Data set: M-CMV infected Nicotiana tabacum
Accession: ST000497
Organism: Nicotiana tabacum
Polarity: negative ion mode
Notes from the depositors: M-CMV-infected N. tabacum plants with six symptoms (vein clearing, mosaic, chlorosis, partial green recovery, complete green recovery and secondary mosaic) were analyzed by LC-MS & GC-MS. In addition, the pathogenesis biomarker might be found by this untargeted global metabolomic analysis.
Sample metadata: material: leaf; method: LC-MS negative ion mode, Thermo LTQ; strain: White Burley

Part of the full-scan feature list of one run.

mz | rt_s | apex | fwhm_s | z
418.5 | 100 | 1.0e3 | 4 | -
231.1 | 100 | 2.1e3 | 2 | -
424.1 | 100 | 1.0e3 | 4 | 1
86.3 | 100 | 9.7e2 | 3 | -
266.2 | 101 | 2.6e3 | 2 | -
352.8 | 101 | 5.5e3 | 2 | 1
154.1 | 101 | 2.1e3 | 2 | -
401.3 | 101 | 9.5e2 | 7 | -
381.3 | 101 | 8.4e2 | 5 | -
473.2 | 101 | 7.6e2 | 5 | -
505.4 | 101 | 7.5e2 | 3 | -
301.1 | 102 | 4.4e3 | 2 | -
369.2 | 102 | 4.4e3 | 2 | 1
300.5 | 102 | 1.4e3 | 2 | -
364.1 | 102 | 1.1e3 | 3 | -
305.2 | 102 | 1.0e3 | 8 | -
451.8 | 102 | 9.5e2 | 2 | -
341.1 | 102 | 8.8e2 | 6 | -
391.1 | 102 | 8.4e2 | 5 | -
196.2 | 102 | 7.2e2 | 6 | -
244.2 | 102 | 2.8e3 | 2 | -
251.1 | 102 | 2.6e3 | 2 | -
304.2 | 102 | 1.8e3 | 2 | -
111.2 | 102 | 1.7e3 | 7 | -
572.4 | 102 | 8.7e2 | 3 | 1
367.3 | 103 | 2.0e3 | 2 | -
433.1 | 103 | 2.0e3 | 2 | 1
361.3 | 103 | 1.1e3 | 3 | -
529.4 | 103 | 9.5e2 | 5 | -
352.2 | 103 | 1.9e3 | 2 | -
373.2 | 103 | 1.8e3 | 2 | 1
272.1 | 103 | 1.3e3 | 3 | -
368.2 | 103 | 8.4e2 | 2 | -
351.0 | 104 | 2.0e3 | 2 | -
419.2 | 104 | 1.7e3 | 3 | -
488.2 | 104 | 1.0e3 | 2 | -
86.2 | 104 | 1.0e3 | 3 | -
413.1 | 104 | 7.5e2 | 2 | -
355.0 | 104 | 3.0e3 | 2 | -
261.0 | 104 | 1.3e3 | 3 | -
201.1 | 105 | 6.7e3 | 2 | 1
217.1 | 105 | 5.4e3 | 2 | -
429.2 | 105 | 1.8e3 | 2 | -
333.1 | 105 | 1.6e3 | 3 | -
176.3 | 105 | 1.2e3 | 3 | -
415.2 | 105 | 7.4e2 | 3 | -
243.2 | 105 | 3.6e3 | 2 | -
657.2 | 105 | 2.8e3 | 2 | -
329.1 | 105 | 2.4e3 | 4 | -
246.1 | 105 | 1.8e3 | 3 | -
288.2 | 105 | 9.1e2 | 2 | -
425.3 | 105 | 7.6e2 | 10 | -
187.1 | 106 | 6.8e3 | 2 | -
372.2 | 106 | 4.6e3 | 2 | -
403.2 | 106 | 1.5e3 | 2 | -
386.3 | 106 | 1.3e3 | 2 | -
314.9 | 106 | 8.1e2 | 2 | -
178.1 | 106 | 4.1e3 | 2 | -
385.2 | 106 | 2.5e3 | 2 | -
337.2 | 106 | 1.9e3 | 3 | -
230.1 | 106 | 1.2e3 | 3 | -
338.3 | 106 | 8.9e2 | 5 | -
290.2 | 106 | 7.8e2 | 4 | -
263.1 | 107 | 3.2e3 | 3 | -
447.3 | 107 | 2.0e3 | 3 | -
379.2 | 107 | 8.6e2 | 7 | -
275.0 | 107 | 7.9e2 | 2 | -
233.1 | 107 | 1.7e3 | 2 | -
237.1 | 107 | 1.1e3 | 4 | -
369.2 | 107 | 1.1e3 | 2 | -
262.3 | 108 | 1.7e3 | 2 | -
431.2 | 108 | 1.3e3 | 2 | -
335.1 | 108 | 1.2e3 | 3 | -
342.3 | 108 | 7.1e2 | 5 | -
317.3 | 108 | 4.7e3 | 2 | -
343.2 | 108 | 3.6e3 | 2 | 1
280.3 | 108 | 1.2e3 | 3 | -
370.3 | 108 | 1.0e3 | 2 | -
258.2 | 109 | 5.6e3 | 2 | 1
361.2 | 109 | 1.6e3 | 2 | 1
96.1 | 109 | 1.2e3 | 5 | -
291.2 | 109 | 8.3e2 | 4 | -
347.2 | 109 | 7.7e2 | 8 | -
287.2 | 109 | 2.6e3 | 2 | -
304.2 | 109 | 1.0e3 | 2 | -
572.3 | 110 | 2.5e3 | 1 | 1
473.4 | 111 | 1.3e3 | 2 | -
296.3 | 111 | 9.5e2 | 7 | -
381.2 | 112 | 1.9e3 | 2 | -
445.5 | 112 | 7.2e2 | 3 | -
88.2 | 113 | 5.2e3 | 35 | -
329.2 | 113 | 1.9e3 | 2 | -
295.2 | 113 | 1.8e3 | 2 | -
302.3 | 113 | 1.3e3 | 4 | -
303.2 | 113 | 9.6e2 | 4 | -
237.1 | 113 | 8.7e2 | 6 | -
155.1 | 113 | 3.8e3 | 2 | -
433.2 | 113 | 3.6e3 | 3 | 1
232.1 | 113 | 2.9e3 | 3 | -
311.3 | 113 | 1.4e3 | 2 | -
304.1 | 113 | 1.3e3 | 2 | -
345.1 | 114 | 2.5e3 | 3 | -
505.2 | 114 | 1.7e3 | 3 | -
346.2 | 114 | 1.1e3 | 3 | -
405.2 | 114 | 1.4e3 | 2 | -
230.1 | 115 | 3.7e3 | 2 | -
244.1 | 115 | 3.2e3 | 2 | -
279.2 | 115 | 3.0e3 | 3 | -
403.3 | 115 | 2.0e3 | 2 | -
342.1 | 115 | 1.8e3 | 2 | -
343.1 | 115 | 1.4e3 | 2 | -
452.1 | 115 | 1.2e3 | 3 | -
399.2 | 115 | 1.0e3 | 2 | -
539.3 | 115 | 1.0e3 | 2 | -
365.3 | 115 | 7.7e2 | 2 | -
451.2 | 115 | 7.6e2 | 3 | -
541.4 | 115 | 7.3e2 | 3 | -
231.0 | 115 | 3.7e3 | 3 | -
385.3 | 115 | 2.5e3 | 2 | 1
229.0 | 115 | 2.5e3 | 3 | -
509.2 | 115 | 2.0e3 | 4 | -
382.3 | 115 | 2.0e3 | 2 | -
383.3 | 115 | 1.9e3 | 2 | -
384.3 | 115 | 1.9e3 | 2 | -
274.2 | 115 | 1.8e3 | 2 | -
240.1 | 115 | 1.7e3 | 2 | -
242.1 | 115 | 1.7e3 | 3 | -
218.0 | 115 | 1.6e3 | 3 | -
344.0 | 115 | 1.4e3 | 3 | -
228.1 | 115 | 1.4e3 | 3 | -
315.2 | 115 | 1.4e3 | 2 | -
233.9 | 115 | 1.3e3 | 2 | -
341.1 | 115 | 1.0e3 | 4 | -
540.5 | 115 | 9.8e2 | 2 | -
352.3 | 115 | 9.7e2 | 3 | -
398.2 | 115 | 8.6e2 | 2 | -
367.2 | 115 | 7.6e2 | 4 | -
265.2 | 116 | 1.4e3 | 2 | -
289.1 | 116 | 1.2e3 | 2 | -
358.2 | 116 | 9.8e2 | 4 | -
323.1 | 116 | 7.5e2 | 2 | -
307.2 | 116 | 6.3e3 | 2 | 1
285.2 | 116 | 8.5e2 | 15 | -
270.1 | 116 | 4.0e3 | 2 | -
111.3 | 116 | 2.9e3 | 5 | -
247.1 | 116 | 2.1e3 | 2 | -
236.1 | 116 | 2.1e3 | 2 | -
235.1 | 116 | 9.0e2 | 8 | -
258.2 | 117 | 3.2e3 | 5 | -
222.0 | 117 | 3.0e3 | 2 | -
236.6 | 117 | 1.6e3 | 19 | -
369.2 | 117 | 1.4e3 | 2 | -
248.1 | 117 | 1.3e3 | 2 | -
449.3 | 117 | 1.6e3 | 2 | -
551.3 | 117 | 1.4e3 | 2 | -
399.0 | 117 | 1.4e3 | 4 | -
224.0 | 117 | 1.1e3 | 5 | -
400.3 | 117 | 7.3e2 | 5 | -
86.2 | 118 | 1.4e3 | 13 | -
411.2 | 118 | 8.4e2 | 1 | -
326.2 | 118 | 8.1e2 | 5 | -
243.2 | 118 | 2.6e3 | 2 | -
181.0 | 118 | 1.7e3 | 9 | -
265.2 | 119 | 2.5e3 | 2 | -
515.3 | 119 | 1.9e3 | 2 | 1
236.4 | 119 | 1.4e3 | 2 | -
335.2 | 119 | 1.3e3 | 3 | -
327.2 | 119 | 5.6e3 | 3 | 1
266.1 | 119 | 2.4e3 | 2 | -
331.2 | 119 | 2.0e3 | 2 | -
419.2 | 119 | 9.5e2 | 3 | -
535.2 | 120 | 1.3e3 | 3 | -
374.1 | 120 | 9.8e2 | 2 | -
330.3 | 120 | 7.6e2 | 5 | -
278.1 | 121 | 4.2e3 | 2 | -
431.3 | 121 | 1.7e3 | 2 | 1
425.2 | 121 | 9.4e2 | 4 | -
399.2 | 121 | 9.2e2 | 1 | -
481.3 | 121 | 2.0e3 | 2 | 1
324.2 | 121 | 1.0e3 | 2 | -
401.2 | 121 | 8.8e2 | 2 | -
325.2 | 121 | 7.9e2 | 5 | -
377.2 | 121 | 7.2e2 | 2 | -
359.2 | 122 | 1.6e3 | 3 | 1
160.1 | 122 | 1.2e3 | 8 | -
436.3 | 122 | 4.5e3 | 2 | 1
387.2 | 122 | 2.3e3 | 2 | -
295.2 | 122 | 1.3e3 | 4 | -
403.2 | 122 | 1.3e3 | 2 | -
511.3 | 122 | 1.1e3 | 3 | -
275.0 | 122 | 1.0e3 | 2 | -
592.3 | 122 | 9.1e2 | 2 | -
400.3 | 122 | 8.4e2 | 4 | -
251.2 | 123 | 3.2e3 | 2 | 1
445.2 | 123 | 9.7e2 | 7 | -
286.2 | 123 | 1.9e3 | 2 | -
580.0 | 123 | 1.3e3 | 1 | -
287.1 | 123 | 1.2e3 | 4 | -
463.3 | 123 | 8.1e2 | 1 | -
217.0 | 123 | 7.3e2 | 9 | -
